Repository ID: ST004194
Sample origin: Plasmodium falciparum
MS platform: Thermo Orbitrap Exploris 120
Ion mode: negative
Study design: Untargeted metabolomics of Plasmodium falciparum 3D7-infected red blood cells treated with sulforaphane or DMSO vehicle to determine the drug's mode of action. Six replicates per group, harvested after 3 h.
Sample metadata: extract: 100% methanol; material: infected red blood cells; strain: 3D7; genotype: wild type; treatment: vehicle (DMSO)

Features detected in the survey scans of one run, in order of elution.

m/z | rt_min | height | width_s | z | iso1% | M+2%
203.092 | 9.52 | 7.9e4 | 21 | - | - | -
503.352 | 9.52 | 7.0e4 | 40 | - | - | -
93.020 | 9.52 | 6.7e4 | 4 | - | - | -
261.138 | 9.52 | 6.4e4 | 48 | - | - | -
678.501 | 9.54 | 7.3e5 | 103 | 1 | 21 | -
713.474 | 9.54 | 6.5e5 | 47 | - | - | -
224.056 | 9.54 | 1.8e5 | 15 | - | - | -
378.097 | 9.54 | 1.7e5 | 15 | - | - | -
956.692 | 9.54 | 1.6e5 | 52 | - | - | -
81.059 | 9.54 | 1.4e5 | 48 | - | - | -
246.109 | 9.54 | 1.3e5 | 18 | - | - | -
589.328 | 9.54 | 1.2e5 | 50 | - | - | -
235.121 | 9.54 | 8.9e4 | 46 | - | - | -
246.118 | 9.54 | 8.7e4 | 19 | - | - | -
276.109 | 9.54 | 8.0e4 | 17 | - | - | -
261.055 | 9.54 | 7.7e4 | 16 | - | - | -
180.067 | 9.54 | 7.0e4 | 14 | - | - | -
580.284 | 9.54 | 6.5e4 | 53 | - | - | -
386.238 | 9.55 | 3.3e5 | 58 | - | - | -
591.343 | 9.55 | 3.1e5 | 57 | - | - | -
631.248 | 9.55 | 9.6e4 | 14 | 1 | 41 | -
983.720 | 9.55 | 8.6e4 | 47 | 1 | 63 | -
373.209 | 9.55 | 7.8e4 | 19 | - | - | -
75.278 | 9.55 | 7.3e4 | 101 | - | - | -
205.083 | 9.57 | 5.6e5 | 18 | - | - | -
194.906 | 9.57 | 3.3e5 | 15 | - | - | -
716.474 | 9.57 | 1.0e5 | 39 | - | - | -
330.061 | 9.57 | 1.0e5 | 13 | - | - | -
714.478 | 9.60 | 2.6e5 | 47 | - | - | -
717.485 | 9.60 | 1.6e5 | 51 | 1 | 47 | -
611.403 | 9.60 | 1.4e5 | 52 | - | - | -
668.334 | 9.60 | 1.2e5 | 7 | 1 | 47 | -
149.045 | 9.61 | 5.1e5 | 15 | 1 | 5 | -
426.163 | 9.61 | 1.1e5 | 14 | - | - | -
601.382 | 9.61 | 8.6e4 | 16 | - | - | -
759.560 | 9.63 | 9.8e4 | 47 | - | - | -
82.616 | 9.63 | 8.8e4 | 47 | - | - | -
191.056 | 9.64 | 1.3e5 | 21 | - | - | -
517.368 | 9.64 | 6.8e4 | 13 | - | - | -
172.958 | 9.66 | 1.3e5 | 57 | - | - | -
771.568 | 9.66 | 9.6e4 | 45 | 1 | 50 | -
189.077 | 9.66 | 8.9e4 | 55 | - | - | -
398.130 | 9.66 | 6.6e4 | 21 | - | - | -
758.556 | 9.67 | 3.5e5 | 48 | - | - | -
389.168 | 9.67 | 2.6e5 | 13 | 1 | 18 | -
969.705 | 9.67 | 2.0e5 | 50 | 1 | 58 | 19
663.426 | 9.67 | 8.0e4 | 51 | - | - | -
742.425 | 9.67 | 7.6e4 | 13 | - | - | -
745.513 | 9.69 | 1.5e5 | 46 | 1 | 49 | -
572.080 | 9.69 | 1.0e5 | 12 | - | - | -
337.104 | 9.69 | 1.0e5 | 14 | - | - | -
200.056 | 9.69 | 8.5e4 | 17 | - | - | -
490.306 | 9.70 | 3.3e5 | 47 | - | - | -
150.042 | 9.70 | 1.4e5 | 13 | - | - | -
209.067 | 9.70 | 9.1e4 | 15 | - | - | -
105.019 | 9.72 | 1.4e5 | 18 | - | - | -
241.094 | 9.72 | 1.2e5 | 15 | - | - | -
646.107 | 9.72 | 7.1e4 | 13 | - | - | -
957.695 | 9.72 | 6.4e4 | 38 | - | - | -
342.076 | 9.73 | 7.8e4 | 16 | - | - | -
795.434 | 9.75 | 3.2e5 | 10 | 1 | 54 | 20
715.470 | 9.77 | 2.2e5 | 44 | - | - | -
494.189 | 9.77 | 1.2e5 | 16 | 1 | 26 | -
587.231 | 9.77 | 1.1e5 | 12 | - | - | -
259.963 | 9.77 | 6.5e4 | 17 | - | - | -
236.078 | 9.78 | 3.6e5 | 16 | - | - | -
731.528 | 9.78 | 2.8e5 | 49 | - | - | -
533.253 | 9.78 | 9.2e4 | 55 | 1 | 27 | -
87.009 | 9.80 | 7.2e5 | 24 | - | - | -
705.423 | 9.80 | 3.7e5 | 17 | 1 | 39 | -
547.317 | 9.80 | 3.0e5 | 82 | - | - | -
320.092 | 9.80 | 1.8e5 | 13 | - | - | -
511.111 | 9.80 | 1.6e5 | 12 | - | - | -
302.136 | 9.80 | 1.3e5 | 15 | - | - | -
444.246 | 9.80 | 1.2e5 | 16 | - | - | -
282.084 | 9.80 | 8.0e4 | 13 | - | - | -
529.162 | 9.80 | 7.4e4 | 13 | - | - | -
575.312 | 9.81 | 6.7e5 | 57 | - | - | -
855.545 | 9.81 | 2.0e5 | 19 | 1 | 51 | -
464.174 | 9.81 | 1.4e5 | 16 | - | - | -
592.347 | 9.81 | 9.6e4 | 56 | - | - | -
246.046 | 9.81 | 7.0e4 | 16 | - | - | -
623.333 | 9.83 | 1.6e5 | 87 | - | - | -
931.591 | 9.83 | 1.1e5 | 16 | 1 | 64 | -
209.060 | 9.83 | 1.1e5 | 16 | - | - | -
563.282 | 9.83 | 7.5e4 | 23 | - | - | -
801.481 | 9.84 | 7.0e4 | 39 | - | - | -
593.323 | 9.86 | 2.8e5 | 51 | 1 | 32 | -
140.986 | 9.86 | 1.3e5 | 82 | - | - | -
631.383 | 9.86 | 9.1e4 | 17 | - | - | -
321.049 | 9.87 | 1.6e5 | 13 | - | - | -
134.895 | 9.87 | 1.5e5 | 4 | - | - | -
275.068 | 9.87 | 1.3e5 | 15 | - | - | -
117.929 | 9.87 | 1.2e5 | 7 | - | - | -
697.380 | 9.87 | 1.2e5 | 16 | 1 | 36 | -
254.090 | 9.87 | 1.1e5 | 16 | - | - | -
129.019 | 9.92 | 2.4e5 | 31 | - | - | -
316.115 | 9.92 | 1.5e5 | 14 | - | - | -
166.984 | 9.92 | 8.4e4 | 102 | - | - | -
111.020 | 9.93 | 1.8e5 | 18 | - | - | -
